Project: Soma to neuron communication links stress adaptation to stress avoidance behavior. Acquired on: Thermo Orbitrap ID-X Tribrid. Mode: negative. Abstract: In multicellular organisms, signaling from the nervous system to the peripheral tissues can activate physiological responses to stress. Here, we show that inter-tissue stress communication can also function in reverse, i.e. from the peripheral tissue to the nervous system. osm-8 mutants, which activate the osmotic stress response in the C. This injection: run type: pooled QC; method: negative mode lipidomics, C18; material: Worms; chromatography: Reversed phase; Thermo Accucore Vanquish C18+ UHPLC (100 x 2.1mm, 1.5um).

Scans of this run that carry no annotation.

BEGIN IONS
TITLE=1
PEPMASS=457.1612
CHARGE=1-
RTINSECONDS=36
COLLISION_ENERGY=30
59.014 20
94.073 3
136.040 100
235.761 3
END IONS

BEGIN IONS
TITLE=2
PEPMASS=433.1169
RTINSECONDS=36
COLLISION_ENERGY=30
59.014 100
276.803 41
284.974 42
376.971 39
END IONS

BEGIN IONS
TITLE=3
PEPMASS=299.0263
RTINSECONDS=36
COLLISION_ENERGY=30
59.014 22
89.065 9
150.990 9
206.078 9
252.796 8
263.853 8
282.995 49
299.026 100
END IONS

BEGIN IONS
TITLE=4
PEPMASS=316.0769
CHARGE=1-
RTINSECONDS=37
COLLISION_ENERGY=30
53.089 63
55.535 56
59.014 100
61.988 88
88.674 59
212.488 57
END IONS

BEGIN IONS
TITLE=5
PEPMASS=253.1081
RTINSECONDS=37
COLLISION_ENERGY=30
108.936 21
209.155 100
217.850 55
END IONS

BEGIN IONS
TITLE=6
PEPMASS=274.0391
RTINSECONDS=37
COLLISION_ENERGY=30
59.014 11
91.052 8
274.039 100
END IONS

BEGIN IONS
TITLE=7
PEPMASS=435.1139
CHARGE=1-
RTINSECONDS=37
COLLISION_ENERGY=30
57.954 60
59.014 100
69.925 46
152.042 48
209.791 54
232.977 46
286.973 58
405.938 52
413.814 50
END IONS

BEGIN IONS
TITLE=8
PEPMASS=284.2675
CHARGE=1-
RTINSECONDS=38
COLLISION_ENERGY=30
59.014 36
101.902 12
158.950 13
212.081 11
284.267 100
END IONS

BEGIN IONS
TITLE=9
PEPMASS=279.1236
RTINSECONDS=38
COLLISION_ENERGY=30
59.014 100
END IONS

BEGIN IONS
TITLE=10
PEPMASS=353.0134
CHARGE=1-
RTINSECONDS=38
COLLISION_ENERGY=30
59.014 22
223.268 20
225.008 33
299.028 100
END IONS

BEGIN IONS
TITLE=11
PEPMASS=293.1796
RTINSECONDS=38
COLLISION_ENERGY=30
156.182 9
192.167 8
193.159 12
293.178 100
END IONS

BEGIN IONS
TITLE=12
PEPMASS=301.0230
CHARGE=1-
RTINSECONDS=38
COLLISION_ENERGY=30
59.014 100
284.994 30
301.024 93
END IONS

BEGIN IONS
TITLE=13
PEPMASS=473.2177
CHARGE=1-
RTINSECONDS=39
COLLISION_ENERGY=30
59.014 100
END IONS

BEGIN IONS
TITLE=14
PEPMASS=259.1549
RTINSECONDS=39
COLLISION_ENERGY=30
59.014 100
87.009 99
99.045 31
259.153 52
END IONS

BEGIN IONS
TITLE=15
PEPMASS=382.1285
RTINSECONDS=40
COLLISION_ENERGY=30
53.366 10
60.258 8
61.988 100
160.842 14
233.907 20
257.356 9
267.618 8
END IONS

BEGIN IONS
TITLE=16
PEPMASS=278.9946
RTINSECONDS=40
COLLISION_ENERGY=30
59.014 93
120.568 97
136.552 100
242.505 94
END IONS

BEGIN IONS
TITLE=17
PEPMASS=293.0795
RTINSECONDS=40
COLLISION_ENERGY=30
59.014 66
92.928 78
119.947 100
182.125 49
END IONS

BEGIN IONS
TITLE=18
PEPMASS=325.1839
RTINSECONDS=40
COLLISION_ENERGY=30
59.014 100
112.071 38
205.122 39
210.256 42
281.177 51
281.213 66
END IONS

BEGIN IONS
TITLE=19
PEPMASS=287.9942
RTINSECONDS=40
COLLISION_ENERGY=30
59.014 100
227.975 15
END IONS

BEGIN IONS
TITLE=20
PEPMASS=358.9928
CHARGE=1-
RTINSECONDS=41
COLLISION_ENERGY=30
59.014 100
59.940 15
61.988 24
117.995 15
358.994 56
END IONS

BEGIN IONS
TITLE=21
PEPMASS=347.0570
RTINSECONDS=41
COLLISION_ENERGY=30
54.907 19
59.014 100
61.989 31
265.148 24
END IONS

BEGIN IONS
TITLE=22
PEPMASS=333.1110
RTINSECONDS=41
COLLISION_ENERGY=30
57.035 36
59.014 100
61.988 50
63.980 33
77.087 34
128.011 35
249.014 35
END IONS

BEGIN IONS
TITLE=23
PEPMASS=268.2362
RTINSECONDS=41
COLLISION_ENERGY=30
92.928 33
94.926 29
121.018 24
268.238 100
END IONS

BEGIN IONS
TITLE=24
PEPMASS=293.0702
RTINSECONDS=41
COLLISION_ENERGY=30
59.014 27
59.948 16
61.989 18
92.928 17
119.947 18
129.960 18
193.161 18
236.103 13
293.071 100
END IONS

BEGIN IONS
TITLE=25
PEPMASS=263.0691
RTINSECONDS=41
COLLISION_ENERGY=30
59.014 100
98.998 59
124.052 59
151.150 73
193.123 100
206.961 51
END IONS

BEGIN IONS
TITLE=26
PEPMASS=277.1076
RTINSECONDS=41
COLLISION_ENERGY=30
59.014 59
97.030 69
104.874 40
146.082 77
205.160 71
233.154 100
263.709 36
END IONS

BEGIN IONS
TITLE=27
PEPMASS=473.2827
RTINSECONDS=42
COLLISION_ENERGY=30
59.014 100
473.282 4
END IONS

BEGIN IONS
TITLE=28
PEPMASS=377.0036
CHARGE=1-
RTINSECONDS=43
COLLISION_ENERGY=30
59.014 48
61.989 45
115.040 40
126.096 28
284.973 71
358.993 100
END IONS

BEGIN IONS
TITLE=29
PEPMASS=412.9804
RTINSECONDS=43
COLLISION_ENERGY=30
51.008 31
59.014 100
70.784 34
73.146 41
78.568 35
99.483 36
115.041 49
128.347 33
149.783 31
END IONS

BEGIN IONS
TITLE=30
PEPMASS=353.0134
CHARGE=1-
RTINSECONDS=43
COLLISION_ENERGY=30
59.014 100
71.949 54
259.725 49
299.023 50
337.292 53
END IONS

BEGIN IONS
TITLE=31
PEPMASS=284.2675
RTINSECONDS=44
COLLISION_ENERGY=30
59.014 54
186.099 10
242.216 10
284.268 100
END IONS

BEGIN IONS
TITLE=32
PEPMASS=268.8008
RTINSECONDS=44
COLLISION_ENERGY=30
68.915 100
150.967 97
161.988 94
END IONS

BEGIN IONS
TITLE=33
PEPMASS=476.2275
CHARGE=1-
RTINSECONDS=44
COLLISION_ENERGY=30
59.014 100
74.801 50
88.778 48
117.224 41
125.346 40
360.158 40
449.511 44
END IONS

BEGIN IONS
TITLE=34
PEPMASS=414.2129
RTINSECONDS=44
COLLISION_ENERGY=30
59.014 20
81.608 11
99.009 100
102.322 11
127.223 12
161.717 12
164.308 11
217.065 11
249.425 11
307.562 11
END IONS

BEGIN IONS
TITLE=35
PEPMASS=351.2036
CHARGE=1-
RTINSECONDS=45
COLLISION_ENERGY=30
53.128 4
80.831 4
351.204 100
END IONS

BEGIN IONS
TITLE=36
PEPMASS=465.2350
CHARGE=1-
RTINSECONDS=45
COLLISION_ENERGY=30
221.082 35
251.804 11
333.195 35
465.235 100
END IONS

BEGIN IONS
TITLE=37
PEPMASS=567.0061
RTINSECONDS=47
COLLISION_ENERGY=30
61.438 28
141.017 100
160.512 30
173.632 26
221.084 31
245.604 30
END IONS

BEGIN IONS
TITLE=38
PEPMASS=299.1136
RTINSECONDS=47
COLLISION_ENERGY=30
56.935 4
59.014 29
59.043 4
87.009 4
150.990 8
166.794 4
208.976 8
217.003 18
281.016 6
282.995 100
283.993 9
286.307 4
END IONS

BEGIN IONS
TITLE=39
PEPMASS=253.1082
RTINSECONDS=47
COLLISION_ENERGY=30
59.014 16
171.102 69
209.154 100
END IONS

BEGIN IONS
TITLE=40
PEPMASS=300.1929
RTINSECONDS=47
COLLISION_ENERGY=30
59.014 65
282.996 24
283.996 100
284.993 24
END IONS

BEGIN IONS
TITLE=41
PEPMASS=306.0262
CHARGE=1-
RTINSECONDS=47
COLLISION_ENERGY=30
59.014 100
61.988 27
138.858 15
141.017 17
250.820 14
END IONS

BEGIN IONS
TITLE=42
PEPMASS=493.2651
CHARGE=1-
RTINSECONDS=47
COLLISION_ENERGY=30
74.265 93
77.524 82
161.782 100
END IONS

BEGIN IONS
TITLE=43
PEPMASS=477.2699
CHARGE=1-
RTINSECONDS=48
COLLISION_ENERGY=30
54.850 21
55.262 20
59.014 100
67.308 21
108.716 21
112.619 22
136.040 82
186.361 21
END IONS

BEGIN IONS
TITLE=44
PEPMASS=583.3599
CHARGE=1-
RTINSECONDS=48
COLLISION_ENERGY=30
99.009 100
221.082 24
241.021 5
277.126 5
359.699 5
496.518 5
END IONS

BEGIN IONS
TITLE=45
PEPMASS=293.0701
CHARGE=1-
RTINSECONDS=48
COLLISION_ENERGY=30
59.014 22
193.161 14
221.155 17
236.106 12
249.185 10
293.069 100
END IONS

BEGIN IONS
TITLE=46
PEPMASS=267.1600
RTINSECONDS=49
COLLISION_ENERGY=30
267.233 100
END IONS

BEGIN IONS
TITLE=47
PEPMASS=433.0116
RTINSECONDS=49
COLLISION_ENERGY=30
59.014 35
63.007 11
86.065 11
180.866 13
192.021 14
222.969 12
284.975 100
433.014 31
END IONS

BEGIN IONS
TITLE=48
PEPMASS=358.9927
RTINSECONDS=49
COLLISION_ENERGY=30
54.903 10
59.014 100
299.029 18
358.994 81
END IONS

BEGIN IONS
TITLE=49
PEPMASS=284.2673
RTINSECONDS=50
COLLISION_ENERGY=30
56.903 9
59.014 100
284.267 88
END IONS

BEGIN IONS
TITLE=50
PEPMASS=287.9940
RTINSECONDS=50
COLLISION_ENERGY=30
59.014 100
203.972 9
227.974 7
END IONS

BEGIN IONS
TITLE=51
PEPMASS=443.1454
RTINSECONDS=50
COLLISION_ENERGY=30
51.919 30
59.014 100
79.115 31
99.081 33
129.879 35
136.041 81
197.849 37
314.657 33
329.208 33
END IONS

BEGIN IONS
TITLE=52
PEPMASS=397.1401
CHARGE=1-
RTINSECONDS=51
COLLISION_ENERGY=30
59.014 38
92.051 18
136.041 100
277.123 30
END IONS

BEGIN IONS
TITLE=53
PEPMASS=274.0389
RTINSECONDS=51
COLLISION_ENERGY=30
59.014 16
87.009 8
139.883 6
187.078 6
216.161 6
266.815 6
274.039 100
END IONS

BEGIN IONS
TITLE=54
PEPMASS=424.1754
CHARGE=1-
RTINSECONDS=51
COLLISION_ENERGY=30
55.520 9
56.507 8
57.273 9
61.988 100
74.183 8
79.299 8
134.479 9
309.039 8
390.527 9
END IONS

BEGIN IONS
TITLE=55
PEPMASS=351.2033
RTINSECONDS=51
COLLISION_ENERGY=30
52.057 72
83.009 94
85.950 76
133.940 82
136.965 73
160.189 98
202.950 78
290.069 100
END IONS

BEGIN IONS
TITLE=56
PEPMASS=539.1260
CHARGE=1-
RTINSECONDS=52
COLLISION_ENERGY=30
61.988 54
64.928 43
87.009 44
136.014 45
141.017 69
221.081 100
245.990 51
299.027 78
319.950 52
390.032 45
END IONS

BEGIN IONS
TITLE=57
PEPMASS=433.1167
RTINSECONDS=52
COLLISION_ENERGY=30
59.014 23
102.872 7
114.031 6
142.920 8
284.974 100
END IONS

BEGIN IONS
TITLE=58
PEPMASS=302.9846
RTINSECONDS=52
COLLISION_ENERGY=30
59.014 99
87.009 24
221.083 34
284.973 100
END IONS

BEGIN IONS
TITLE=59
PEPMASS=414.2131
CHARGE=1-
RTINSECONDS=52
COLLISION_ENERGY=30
59.014 57
65.836 23
88.492 22
99.009 100
183.846 28
279.584 23
366.485 23
END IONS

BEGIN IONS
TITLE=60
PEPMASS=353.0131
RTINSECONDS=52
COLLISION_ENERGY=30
59.014 100
146.145 47
293.327 52
299.027 83
END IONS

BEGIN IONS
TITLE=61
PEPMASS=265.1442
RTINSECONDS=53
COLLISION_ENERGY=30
59.014 3
96.960 12
203.144 4
265.148 100
END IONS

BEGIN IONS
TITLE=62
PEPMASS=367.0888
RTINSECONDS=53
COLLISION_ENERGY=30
54.001 16
59.014 26
106.972 14
200.078 16
351.054 28
367.089 100
END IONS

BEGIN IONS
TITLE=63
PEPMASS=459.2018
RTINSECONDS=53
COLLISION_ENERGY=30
59.014 100
86.942 31
136.041 53
444.654 33
END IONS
